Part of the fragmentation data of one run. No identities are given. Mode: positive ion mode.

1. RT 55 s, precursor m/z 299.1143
mz,intensity
91.0523,5
97.1008,5
98.0572,7
102.0603,8
105.0331,32
114.0868,7
123.0830,5
125.0939,5
127.1122,6
171.1341,5
177.0890,100
178.0949,17
178.9911,5
191.1772,6
197.0047,5
201.1225,6
241.1584,5
257.2465,28
258.2472,9
259.2493,7
261.1093,6
261.1800,6
262.1416,5
269.0624,5
274.0422,10
275.2560,6
279.0511,9
280.1682,6
281.0474,5
293.1233,5
297.0626,4

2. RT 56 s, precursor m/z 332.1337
mz,intensity
105.0316,24
149.0578,100
150.0603,18

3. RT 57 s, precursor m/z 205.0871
mz,intensity
115.0520,9
117.0553,8
118.0641,6
130.0641,5
143.0677,8
144.0769,16
145.9260,6
146.0573,29
147.0607,5
159.0905,4
163.9376,5
187.0972,5
188.0685,100
189.0709,9
190.0694,4

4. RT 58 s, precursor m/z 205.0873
mz,intensity
115.0519,8
117.0557,11
118.0648,4
144.0774,14
146.0578,35
147.0595,4
159.0899,10
188.0686,100
189.0711,13

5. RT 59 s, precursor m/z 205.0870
mz,intensity
115.0517,4
117.0545,4
118.0630,5
144.0772,5
146.0583,29
159.0894,7
188.0683,100
189.0717,13

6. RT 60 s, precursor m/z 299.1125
mz,intensity
97.1008,8
103.0720,5
105.0327,15
123.0443,18
137.0939,8
143.1014,7
149.1284,7
153.1317,8
157.0112,9
176.9461,8
177.0883,100
178.0925,17
183.0973,8
191.1579,7
207.1329,13
227.1429,8
237.1141,9
239.2308,11
244.0555,6
245.1407,8
255.0378,8
257.0746,8
257.2434,44
258.2467,21
260.2522,8
264.9042,8
271.1077,11
275.2599,6
276.2584,7
279.0530,9
283.1544,7
297.2426,8

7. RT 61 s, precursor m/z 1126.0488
mz,intensity
118.0620,8
132.0776,16
146.0590,24
170.0575,7
188.0690,89
189.0733,16
205.0958,100
206.0998,11
241.1416,7
306.0928,7
479.9563,7
630.0340,7
649.0742,9
672.4904,7
677.9701,5
686.5663,8
789.9343,8
855.5422,7
922.0090,45
923.0076,22
924.0048,9
947.3310,7

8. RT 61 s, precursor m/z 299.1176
mz,intensity
105.0138,11
105.0325,10
105.0525,8
106.0378,9
123.0465,12
135.1155,6
139.0446,8
175.1471,6
177.0885,100
178.0939,18
182.9681,8
195.0950,6
205.0266,6
226.0476,8
237.2305,7
238.2144,8
239.2383,7
240.2364,6
241.1694,6
251.9642,7
257.2440,30
275.2618,15
276.2517,6

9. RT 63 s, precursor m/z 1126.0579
mz,intensity
118.0673,8
132.0788,7
142.0710,7
146.0600,21
159.0894,4
170.0538,6
188.0686,68
189.0683,14
205.0550,6
205.0949,100
206.0974,20
249.1067,6
266.9922,6
313.1558,6
337.0935,6
482.2806,6
611.0805,6
664.5995,8
677.9860,4
703.0371,6
704.0338,6
789.9921,7
793.0104,6
862.9726,6
916.0305,6
922.0116,37
923.0112,14
1053.7758,6
1126.0533,4

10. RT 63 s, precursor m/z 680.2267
mz,intensity
337.1028,50
338.1013,10
365.1329,100
366.1348,16
367.1378,6

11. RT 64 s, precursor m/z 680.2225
mz,intensity
337.1018,65
337.2375,4
338.1051,23
365.1342,100
366.1362,41
367.1406,13
501.6696,4

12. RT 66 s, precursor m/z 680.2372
mz,intensity
255.0347,4
337.1004,69
338.1057,16
365.1331,100
366.1367,20
367.1342,7

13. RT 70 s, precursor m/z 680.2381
mz,intensity
337.1013,44
338.1043,18
365.1317,100
366.1361,21
367.1451,7

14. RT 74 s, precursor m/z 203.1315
mz,intensity
91.0544,4
103.0509,4
105.0321,5
115.0532,18
115.9788,5
116.0492,5
117.0564,7
118.0632,13
121.0576,5
126.9754,5
130.0622,20
131.9702,5
132.0782,10
141.0137,5
141.0916,5
142.0617,8
143.0701,17
144.0761,16
145.0783,4
146.0568,46
147.0621,9
147.1151,5
159.0894,7
169.0817,5
170.0547,4
176.0928,5
188.0679,100
188.1188,4
189.0674,10
201.1100,10

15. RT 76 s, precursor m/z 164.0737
mz,intensity
91.0465,8
105.0318,100
106.0346,18
107.0363,12
135.0437,8
142.9776,11
143.0466,9
147.0322,10
160.9820,7
162.0888,7

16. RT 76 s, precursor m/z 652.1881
mz,intensity
139.0375,4
186.0006,5
217.0752,4
293.1776,4
313.1558,5
337.0550,5
337.1028,100
338.1080,35
339.1078,10
339.1717,5
341.2656,5
365.1357,6
385.0474,5
417.1945,5
443.1199,6
457.9740,5
497.0358,5
521.0685,6
591.3020,4

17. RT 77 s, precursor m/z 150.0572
mz,intensity
97.9863,36
105.0311,100
106.0369,32
107.0857,33
118.0426,41
127.0471,62
138.0547,55

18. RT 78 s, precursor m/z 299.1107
mz,intensity
95.0837,6
100.0418,5
105.0312,28
106.0370,15
109.0998,6
111.1226,5
123.0431,4
125.1339,5
136.0576,6
163.0750,5
169.1243,6
169.9994,6
177.0887,100
178.0910,14
179.0974,5
181.1573,6
196.9990,5
197.1385,6
199.1676,6
201.9917,5
203.1037,5
221.2191,6
224.0819,6
239.2328,8
241.1589,6
248.9974,5
254.2636,5
257.2452,29
258.2518,6
263.1629,5
275.0402,6
275.2560,5
275.2876,5
280.2312,5
297.0643,5

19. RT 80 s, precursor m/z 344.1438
mz,intensity
105.0311,30
106.0334,6
163.0736,100
164.0768,13
183.0972,6

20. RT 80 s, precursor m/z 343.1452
mz,intensity
105.0314,48
106.0344,8
163.0732,100
164.0756,18
183.0958,7

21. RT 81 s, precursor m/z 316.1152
mz,intensity
105.0316,59
106.0386,4
149.0585,100
150.0595,13
177.0880,69
178.0942,9
179.0947,5
180.0859,5
185.1123,4
299.2477,4
313.1523,6
313.1980,4
314.1664,4

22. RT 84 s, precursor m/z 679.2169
mz,intensity
337.1020,59
338.1023,24
339.1084,4
365.1326,100
366.1382,31
367.1421,9

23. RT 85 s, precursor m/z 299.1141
mz,intensity
105.0328,23
123.0389,7
130.9786,6
137.0940,6
137.1289,5
143.1133,7
153.0211,6
163.0497,5
163.0735,9
164.0744,7
177.0893,100
178.0928,23
182.8284,6
198.1533,7
201.0069,5
201.1817,7
223.0179,6
225.0682,8
227.0231,6
228.0007,7
237.2213,7
241.0552,9
241.1571,5
247.1339,5
257.2433,35
258.2473,5
261.2090,5
269.1277,6
274.0126,6
275.2501,6

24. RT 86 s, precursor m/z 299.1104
mz,intensity
105.0312,26
122.8845,7
124.0399,6
136.0600,9
137.1288,6
145.0774,6
157.1184,7
161.0906,6
177.0883,100
178.0932,6
181.1547,7
214.1530,6
219.2012,6
220.9916,7
231.9988,6
239.2381,6
241.1639,6
250.0993,6
253.0699,6
257.2427,32
258.2480,16
261.0258,6
263.1630,7
275.1788,7
275.2581,8
279.0605,6
297.0610,7
297.1263,5
297.1594,7
297.2255,6
299.1068,8

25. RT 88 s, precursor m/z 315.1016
mz,intensity
105.0313,42
106.0349,5
149.0571,100
150.0606,9
151.0599,4
177.0891,39
178.0910,9
313.1621,9

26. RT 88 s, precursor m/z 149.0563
mz,intensity
105.0315,47
105.0648,5
112.0425,6
114.9676,5
124.9028,6
127.0472,8
133.0642,7
149.0566,100

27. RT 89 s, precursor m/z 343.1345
mz,intensity
105.0312,18
163.0735,100
164.0774,13

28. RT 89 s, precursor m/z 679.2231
mz,intensity
337.1011,65
338.1055,13
365.1320,100
366.1371,28

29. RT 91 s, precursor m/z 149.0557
mz,intensity
105.0319,46
113.8957,5
117.0361,8
121.0249,5
126.1144,6
128.9455,6
130.0074,4
132.0753,5
149.0577,100

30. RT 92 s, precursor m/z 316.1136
mz,intensity
105.0309,44
106.0333,4
149.0580,100
150.0603,16
177.0880,37
178.0937,11
314.1683,5

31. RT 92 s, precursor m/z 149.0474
mz,intensity
105.0314,100
106.0361,15
110.9572,11
116.0488,11
121.0206,11
130.0497,10
131.0856,10
132.0035,11
134.1075,12
136.9869,11
139.0493,13
146.9586,9

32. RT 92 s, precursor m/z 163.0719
mz,intensity
105.0311,100
106.0346,10
118.9365,8
123.0764,8
128.9343,8
134.9746,9
136.0508,11
140.9808,10
147.0285,9
147.0453,11
163.0726,45

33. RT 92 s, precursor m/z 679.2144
mz,intensity
337.1037,47
338.1040,9
365.1332,100
366.1353,32
367.1364,4

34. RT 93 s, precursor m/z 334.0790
mz,intensity
105.0324,24
149.0576,100
150.0594,9
315.1182,8
316.1216,4

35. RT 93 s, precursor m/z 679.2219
mz,intensity
337.1030,65
338.1048,19
365.1332,100
366.1371,24
367.1360,4

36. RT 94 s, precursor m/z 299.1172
mz,intensity
95.0830,5
104.0778,4
105.0314,19
123.0389,5
131.1069,6
177.0890,100
178.0921,9
239.2344,17
241.1570,5
257.2431,22
258.2458,5
263.2339,6
275.2511,5

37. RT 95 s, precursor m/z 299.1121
mz,intensity
95.0818,5
103.0731,5
105.0326,29
106.0350,8
123.0407,10
125.0472,6
135.1201,5
143.1183,10
150.0451,5
167.1445,6
177.0896,100
177.1604,5
178.0903,28
178.9964,5
180.0112,5
189.1128,5
197.0465,5
200.9872,5
202.0596,5
217.2013,5
226.9662,5
239.1298,5
239.2375,9
257.2449,22
258.2461,11
260.0887,5
265.1405,5
271.0325,5
273.0984,6
275.2529,12
275.9379,7
276.0337,6
279.0547,5
281.2507,5
283.1511,5
297.1227,9

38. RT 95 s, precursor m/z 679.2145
mz,intensity
105.0335,6
337.1030,58
338.1046,16
365.1323,100
366.1390,27

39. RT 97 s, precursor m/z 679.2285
mz,intensity
105.0331,5
243.0936,6
337.1019,68
338.1042,15
339.1065,7
365.1331,100
366.1341,28
367.1363,6

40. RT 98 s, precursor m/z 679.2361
mz,intensity
259.0765,4
337.1032,57
338.1058,14
365.1334,100
366.1362,24
367.1378,8
383.0955,5

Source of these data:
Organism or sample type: Homo sapiens
Instrument: maXis
Run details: material: skin swab
Dataset: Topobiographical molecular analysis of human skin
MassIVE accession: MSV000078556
